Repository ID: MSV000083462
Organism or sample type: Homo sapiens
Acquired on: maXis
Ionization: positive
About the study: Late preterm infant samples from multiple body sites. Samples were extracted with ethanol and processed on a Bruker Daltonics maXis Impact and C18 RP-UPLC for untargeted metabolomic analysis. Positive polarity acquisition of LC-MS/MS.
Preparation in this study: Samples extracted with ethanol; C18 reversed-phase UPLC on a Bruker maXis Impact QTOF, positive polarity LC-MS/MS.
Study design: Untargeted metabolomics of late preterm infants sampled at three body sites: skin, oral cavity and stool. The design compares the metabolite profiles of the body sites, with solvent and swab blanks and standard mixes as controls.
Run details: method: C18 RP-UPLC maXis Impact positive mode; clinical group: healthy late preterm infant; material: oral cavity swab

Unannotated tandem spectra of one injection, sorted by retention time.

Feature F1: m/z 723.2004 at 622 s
strong (>30%): 117.092 175.133 87.044 115.077 99.082 157.122
medium (5-30%): 233.176 108.086 137.107 215.165 59.047 176.134 79.065 720.752 720.512 721.488 720.992 166.128 337.108 159.135

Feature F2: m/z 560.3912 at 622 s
strong (>30%): 560.391
medium (5-30%): 133.087
weak (<5%): 177.114 337.104 89.063 203.090 166.088 144.077 463.260 419.231 377.214 421.237 221.137 251.055

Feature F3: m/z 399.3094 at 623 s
strong (>30%): 399.309
medium (5-30%): 396.421 397.428 144.140
weak (<5%): 133.977 163.074 105.033 115.965 135.973

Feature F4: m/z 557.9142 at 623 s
strong (>30%): 89.060 133.086 144.078 177.113 166.089 174.076 204.093
medium (5-30%): 232.112 337.107

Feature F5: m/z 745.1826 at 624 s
strong (>30%): 745.182
medium (5-30%): 467.311 438.287 409.269 679.461 389.254 447.293 175.134 525.352 737.500 496.329 554.374 621.418 505.337 380.249 117.091 467.815 563.379 438.791
weak (<5%): 233.172 496.832 525.855 738.503 583.390 115.075 409.770 157.124 612.417 157.104 186.125 554.871 342.219 99.081 313.200 244.167 583.895

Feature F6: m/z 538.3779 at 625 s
strong (>30%): 538.380 426.798 381.799 336.803 536.617 282.279 318.794
medium (5-30%): 489.805 354.813 471.796 363.794 520.505 415.809 337.810 408.785 444.810 382.802 453.782 309.817 133.085 319.803 343.823 280.871 226.894 427.801 490.807 326.816 291.808 355.821 521.521 399.806 308.807 397.795 325.807 283.286 383.803

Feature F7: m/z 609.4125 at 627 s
strong (>30%): 609.414
medium (5-30%): 203.093 563.375 447.294
weak (<5%): 505.335 389.253 409.266 174.073 438.286 117.091 249.064 232.114 365.145 467.305 445.279 233.113 423.187 175.134 261.134 371.241 597.315 155.079 186.124 175.069 233.173 99.082 496.329 307.104 209.034 290.159 262.133 247.047 331.210 481.226

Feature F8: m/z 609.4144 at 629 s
strong (>30%): 609.414
medium (5-30%): 447.295 203.094 505.332 174.072 563.376
weak (<5%): 232.115 249.063 389.250 467.311 117.091 438.290 261.135 496.330 409.268 307.104 155.079 380.250 365.144 331.209 351.225 251.058 209.032 305.088 539.270 204.091 313.198 247.048 99.081 233.176 481.233 175.071 175.132 157.103 233.112 371.242

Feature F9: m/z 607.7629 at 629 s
strong (>30%): 447.294 232.115 389.255 174.071 505.340 467.312 203.093 438.291 563.378 380.244 409.271 261.137 117.091 155.080 175.134 496.332 331.210
medium (5-30%): 186.125 351.226 313.200 249.064 175.071 204.092 539.266 496.831 390.251 409.769 487.329 290.157 157.123 506.337 380.748 525.346

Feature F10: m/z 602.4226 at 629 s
strong (>30%): 447.292 389.253 438.287 505.335 117.090 467.309 175.133 409.268 380.247 313.198 563.376 438.792 380.753 496.334 371.242 467.811
medium (5-30%): 232.115 331.209 448.299 157.121 525.350 351.225 249.067 261.135 203.094 409.773 157.105 564.378 115.077 554.370 387.239 233.175 186.125 99.081 351.728 506.335

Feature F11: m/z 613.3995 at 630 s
strong (>30%): 610.083 609.749 610.416
medium (5-30%): 610.746 174.072 307.106 232.113 249.062 365.146 505.336 247.047 203.094 563.381 209.032 423.190 539.271 481.233 447.294 611.084 597.310 261.135 175.071 305.090
weak (<5%): 207.016 609.420 389.251 309.099 155.078 363.132 204.092 117.091 211.025 233.113 564.386 262.131 191.020

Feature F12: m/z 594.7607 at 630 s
strong (>30%): 108.087 117.091 87.045 175.135 447.294 505.337 157.123 233.176 389.254 137.108 115.076 99.080
medium (5-30%): 563.378 81.033 166.127 506.337 331.211 564.384 448.299 186.124 118.093 429.283 234.179 195.149 487.328 116.080 79.066 101.097 157.101 503.312 445.277 158.125 313.195 291.217 371.241 176.136

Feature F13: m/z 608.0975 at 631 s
strong (>30%): 174.073 389.252 438.287 505.336 447.296 232.115 203.094 563.377 117.092 409.267 467.315 380.246 155.078 175.134 261.137 313.197 99.082 467.810 448.299 233.113 331.211 249.063 506.338 175.070 233.178
medium (5-30%): 438.785 496.331 564.384 409.769 290.157 365.144 351.226 503.317 307.107 390.254

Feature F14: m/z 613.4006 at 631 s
strong (>30%): 610.083 610.419 609.747
medium (5-30%): 174.073 610.752 249.065 209.033 563.376 203.092 447.294 505.332 307.106 305.091 247.049 423.189 365.144 539.273 481.228 261.136 232.114 175.070
weak (<5%): 389.256 251.056 597.318 609.407 204.090 117.092 183.077 483.232 207.015 610.341 611.081 347.137 367.144 564.379 541.272

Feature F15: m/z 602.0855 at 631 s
strong (>30%): 447.293 505.333 389.253 438.289 409.268 117.091 380.248 563.373 175.135 467.311 313.199 496.328 351.225
medium (5-30%): 380.749 448.299 496.836 438.791 467.811 115.077 525.352 390.257 371.240 232.117 409.772 174.073 331.210 157.104 186.126 445.276 233.176 564.380 322.203 525.853 108.087 203.093 342.222

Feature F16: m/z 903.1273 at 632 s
strong (>30%): 903.128
medium (5-30%): 621.418 679.461 563.380 737.503 447.294 505.334
weak (<5%): 186.125 389.254 117.092 795.544 175.134 157.123 853.585 157.105 738.503 233.177 901.622 99.081 796.546 680.464 215.146 564.380 622.419 448.293 900.646 854.595 506.337 244.166 331.213 302.209 273.192 115.076 87.044 619.398 371.237

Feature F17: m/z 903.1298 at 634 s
strong (>30%): 903.128
medium (5-30%): 621.419 505.335 117.091 679.463 447.294 795.545 389.252 563.377 175.133 737.502
weak (<5%): 186.124 99.080 622.422 157.122 157.105 853.590 233.174 680.470 448.296 215.146 796.552 738.511 901.620 115.076 854.591 87.044 564.376 506.334 244.167 331.210 273.189 739.509 390.252 313.202 81.033

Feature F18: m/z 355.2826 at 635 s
strong (>30%): 355.281
medium (5-30%): 105.034 115.964
weak (<5%): 149.059

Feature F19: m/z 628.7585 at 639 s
strong (>30%): 628.762
medium (5-30%): 505.334 621.422 447.292 389.251 563.375 409.268 438.288
weak (<5%): 117.092 249.062 203.094 313.201 174.074 467.313 232.114 496.331 175.133 561.366 115.075 331.211 503.322 525.353 380.245 409.772 496.831 506.339 233.174 438.788 371.239 209.032 351.230 554.371 622.423 564.379 481.225 157.106

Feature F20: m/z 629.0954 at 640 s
strong (>30%): 629.095
medium (5-30%): 505.334 447.294 621.416 563.374 389.254 117.092
weak (<5%): 438.289 380.249 409.268 496.329 313.202 174.072 249.062 438.789 203.093 115.075 445.273 467.310 331.208 232.109 506.342 351.226 371.237 175.069 525.350 317.170 175.134 261.135 99.081 380.749 423.191 307.103 233.173 186.124 564.382

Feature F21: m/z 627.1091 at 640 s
strong (>30%): 447.290 505.337 389.253 624.033 438.287 563.376 621.419 409.268 380.246 313.199 232.113 117.091 233.176 331.210 203.092 496.335 175.132 409.772 155.079 525.352 317.172 467.309 290.156
medium (5-30%): 371.240 115.076 186.124 445.279 174.072 525.859 564.384 438.794 204.091 622.420 365.145 496.831 175.069

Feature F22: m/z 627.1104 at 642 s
strong (>30%): 447.293 505.337 621.420 389.249 563.377 117.091 438.289 203.094 380.248 409.269 496.331 467.309 232.116 174.072 157.104 624.032 186.124 175.133 622.422 351.225
medium (5-30%): 371.242 409.771 429.281 99.081 438.788 525.354 233.175 448.291 331.212 115.074 261.136 249.062 380.748 467.811 155.081 503.317

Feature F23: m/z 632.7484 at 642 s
strong (>30%): 629.431 629.764 629.096
medium (5-30%): 630.101 249.062 203.095 307.105 174.071 563.376 209.032 630.438 423.191 621.421 261.136 247.049 539.270 232.115 365.147 628.755
weak (<5%): 505.335 597.316 447.293 309.102 251.058 175.071 481.231 305.090 389.251 117.092 204.092 367.146 629.024 233.111 347.138 622.418 211.026

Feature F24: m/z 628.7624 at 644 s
strong (>30%): 628.762
medium (5-30%): 447.293 621.418 563.379 505.334 389.251
weak (<5%): 438.289 117.092 409.267 467.310 496.330 203.095 232.115 174.073 380.246 313.199 371.242 438.791 175.134 622.424 331.209 249.062 564.379 307.106 467.811 525.353 351.225 539.270 409.770 261.134 429.283 380.750 175.071 506.339 155.079 115.075

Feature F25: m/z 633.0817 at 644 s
strong (>30%): 629.766 629.430 630.100 174.073 621.417
medium (5-30%): 249.062 203.092 563.377 232.113 629.097 209.031 247.046 505.337 307.107 423.190 365.147 539.271 447.294 630.441 175.070 261.137 597.314 481.226 155.080 389.253 290.156 233.113 309.100 204.092 305.087 99.080 367.143 154.055 564.372 622.422 251.056

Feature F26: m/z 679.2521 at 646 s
strong (>30%): 365.136 337.105
medium (5-30%): 366.140 338.109
weak (<5%): 367.142

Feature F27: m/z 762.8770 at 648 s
strong (>30%): 467.311 737.501 175.133 117.091 505.336 563.379 525.353 438.288 447.292 409.269 389.253 496.329 679.460 496.835 621.419 99.081 438.793 554.374 380.246 313.200 233.174 409.770 467.814 186.124 157.124 680.462 232.114
medium (5-30%): 115.076 157.103 622.431 738.509 583.396 351.224 525.856 554.873 371.240

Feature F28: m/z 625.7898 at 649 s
strong (>30%): 623.032 622.030 447.292 621.418
medium (5-30%): 389.253 505.335 438.287 563.377 409.270 117.092 467.309 380.247 624.033 232.114 467.812 175.133 371.241 331.209 203.095 174.072 409.768 313.200 438.791 496.332 540.007 157.103 380.749 448.298 506.341 261.135 622.426 186.124 496.836 525.352 554.378 99.080

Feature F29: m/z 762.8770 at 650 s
strong (>30%): 496.331 467.310 525.351 447.295 737.504 409.267 117.092 505.334 438.288 380.247 621.421 175.133 679.465 389.253 554.373 438.788 157.123 233.176 563.376 496.839 409.769 157.105 467.811 99.080 186.125 351.224 525.853
medium (5-30%): 583.391 622.423 554.875 313.196 371.245 203.093 612.420 497.340 215.145

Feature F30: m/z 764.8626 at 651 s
strong (>30%): 764.864
medium (5-30%): 438.290 447.293 679.461 467.311 525.349 409.269 496.332 621.420 380.248 117.092 496.833 563.376 467.814 505.333 438.791 175.134 389.252 737.504 554.373 351.224 554.873 583.390 233.175 409.769 186.124 157.122 525.854 738.506 526.357 371.239 313.200 99.082
weak (<5%): 612.417 331.208 622.423

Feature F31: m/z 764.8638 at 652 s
strong (>30%): 764.864
medium (5-30%): 467.311 438.290 496.330 409.267 525.350 117.091 583.396 380.245 621.420 447.290 554.375 389.250 505.337 737.506 467.808 175.134 679.461 438.790 186.126 525.851 496.836 563.379 99.081 157.104 313.199 157.122 244.169 233.176 738.512 554.876 409.769 612.408 680.460 583.898 612.916

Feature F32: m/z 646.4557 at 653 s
strong (>30%): 337.106 447.292 505.334 621.418 389.252 438.288
medium (5-30%): 563.379 409.267 467.308 496.331 175.134 117.092 174.072 233.175 231.942 115.075 467.807 380.250 232.113 564.379 157.105 525.351 331.213 503.323 408.255 438.786 203.095 87.045 156.990 175.071 622.417 115.963 213.933 409.768 387.230 204.094

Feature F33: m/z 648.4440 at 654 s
strong (>30%): 648.443 337.104
medium (5-30%): 447.293 505.336 389.252 621.421 409.264 563.375 467.309 175.134 438.287 338.107 232.114
weak (<5%): 117.091 380.244 174.073 496.329 331.209 438.793 313.202 467.813 203.097 561.361 186.123 409.768 525.357 261.137 351.223 209.032 371.245 496.829 622.422 115.074 231.944 155.080 448.293

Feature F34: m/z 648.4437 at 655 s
strong (>30%): 648.444 337.105
medium (5-30%): 447.291 505.335 621.420 409.269 117.091 563.375 389.250 438.291
weak (<5%): 467.309 175.132 380.251 174.073 438.790 380.746 496.326 313.200 338.109 331.208 186.125 467.810 115.077 409.768 622.425 203.093 233.173 525.349 99.082 232.114 371.239 448.295 445.279 342.218 506.337 496.826

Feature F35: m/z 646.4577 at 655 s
strong (>30%): 447.293 505.335 337.105 563.378 409.270 389.252 621.418 175.134 467.312 438.288 117.092 313.200 438.792 233.175 380.245 409.770 371.240 157.106
medium (5-30%): 174.072 496.335 186.123 525.352 622.424 467.808 380.748 203.092 351.226 232.115 564.385 429.281 115.076 437.284 331.209 448.300 445.278 503.316

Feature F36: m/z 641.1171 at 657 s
strong (>30%): 447.293 117.091 505.334 389.251 438.287 563.377 175.133 621.418 467.308 380.248 409.269 496.334 157.104 351.228 409.772 115.075 313.197 438.790
medium (5-30%): 467.810 525.354 157.121 496.833 554.373 186.125 638.426 371.243 233.176 448.299 331.210 638.087 525.855 506.339 108.086 255.158 380.750 429.281

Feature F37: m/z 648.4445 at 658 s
strong (>30%): 648.444
medium (5-30%): 337.105 447.294 389.253 563.377 621.418 505.336 438.290 496.329
weak (<5%): 409.268 467.309 380.246 117.091 203.095 175.133 186.125 438.791 467.811 622.422 506.340 232.114 233.177 525.353 409.767 157.123 351.226 313.199 331.211 448.295 157.105 496.833 380.748 564.383 371.240 338.108 249.065

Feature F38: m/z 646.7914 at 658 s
strong (>30%): 447.293 389.251 505.334 563.378 337.107 621.420 409.268 438.287 117.091 175.134 467.310 496.332 380.247 496.833 186.126 351.226
medium (5-30%): 525.352 467.811 564.384 233.175 371.241 313.197 622.424 380.749 157.124 438.794 409.769 232.115 331.211 203.093 506.338 448.294 342.218 554.376 157.103 390.256

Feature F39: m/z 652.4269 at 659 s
strong (>30%): 649.114 648.780 337.106 649.446
medium (5-30%): 621.418 174.074 261.137 338.110 648.443 249.063 649.784 307.103 423.189 365.146 505.338 232.115 597.317 539.274 563.377 203.095 481.232 209.033 447.292 175.070 233.113 247.048 155.080 204.092 99.081 251.059 309.101 425.185 183.076 622.424 207.016
weak (<5%): 599.311

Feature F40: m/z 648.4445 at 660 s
strong (>30%): 648.444
medium (5-30%): 337.104 447.292 505.335 621.420 389.251 563.376 467.311 409.268 117.091
weak (<5%): 438.289 496.330 175.133 380.246 371.240 525.353 622.421 174.072 331.208 438.789 467.814 409.770 496.830 313.199 232.115 564.380 186.125 448.295 261.135 351.225 99.081 380.750 203.093 249.063 506.338 554.373
